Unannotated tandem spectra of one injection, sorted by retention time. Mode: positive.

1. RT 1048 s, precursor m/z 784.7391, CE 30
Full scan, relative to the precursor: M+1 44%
mz_array = [88.112,184.074,221.920,432.737]
intensity_array = [100,12,3,4]

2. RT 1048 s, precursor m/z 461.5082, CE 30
mz_array = [57.070,59.060,69.070,71.086,83.086,85.101,88.112,97.101,102.128,111.116,352.424]
intensity_array = [56,100,38,66,44,34,71,70,28,41,31]

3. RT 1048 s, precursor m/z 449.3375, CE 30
mz_array = [54.335,59.060,67.690,88.112,128.822,204.349,242.899]
intensity_array = [14,100,12,26,12,16,13]

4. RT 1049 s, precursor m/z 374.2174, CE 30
mz_array = [74.097,88.112,88.903,113.060,265.164,333.922,371.157]
intensity_array = [37,100,35,43,32,37,29]

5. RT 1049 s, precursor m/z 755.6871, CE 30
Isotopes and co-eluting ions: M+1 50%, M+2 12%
mz_array = [83.027,201.104,272.589,736.258]
intensity_array = [90,84,100,93]

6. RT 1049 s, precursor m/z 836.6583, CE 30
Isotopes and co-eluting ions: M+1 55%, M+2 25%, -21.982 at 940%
mz_array = [92.963,184.073,836.657]
intensity_array = [5,6,100]

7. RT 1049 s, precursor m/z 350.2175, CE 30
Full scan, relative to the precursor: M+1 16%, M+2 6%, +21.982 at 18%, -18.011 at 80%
mz_array = [53.983,86.750,125.539,201.207,299.506,335.946]
intensity_array = [75,96,81,86,100,85]

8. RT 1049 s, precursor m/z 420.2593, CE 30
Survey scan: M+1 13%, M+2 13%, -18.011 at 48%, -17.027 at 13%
mz_array = [59.060,72.932,88.112,93.989,101.060,157.142]
intensity_array = [94,77,100,67,90,70]

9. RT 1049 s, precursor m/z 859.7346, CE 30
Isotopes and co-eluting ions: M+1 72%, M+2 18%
mz_array = [147.002,184.074,250.256,383.349]
intensity_array = [37,100,67,39]

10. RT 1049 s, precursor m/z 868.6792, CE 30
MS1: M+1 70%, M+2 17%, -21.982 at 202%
mz_array = [184.073,868.683]
intensity_array = [100,70]

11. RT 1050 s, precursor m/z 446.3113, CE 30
mz_array = [59.060,88.112,102.128,196.074]
intensity_array = [29,100,24,18]

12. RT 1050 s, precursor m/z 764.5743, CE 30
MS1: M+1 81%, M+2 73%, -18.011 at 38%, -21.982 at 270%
mz_array = [102.128,358.799,384.450,623.588]
intensity_array = [100,5,6,20]

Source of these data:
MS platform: Thermo Orbitrap ID-X Tribrid
Study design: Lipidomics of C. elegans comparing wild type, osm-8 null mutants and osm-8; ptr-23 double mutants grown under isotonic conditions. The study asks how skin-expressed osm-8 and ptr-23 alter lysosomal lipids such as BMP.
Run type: pooled QC
Method: positive mode lipidomics, C18
Sample: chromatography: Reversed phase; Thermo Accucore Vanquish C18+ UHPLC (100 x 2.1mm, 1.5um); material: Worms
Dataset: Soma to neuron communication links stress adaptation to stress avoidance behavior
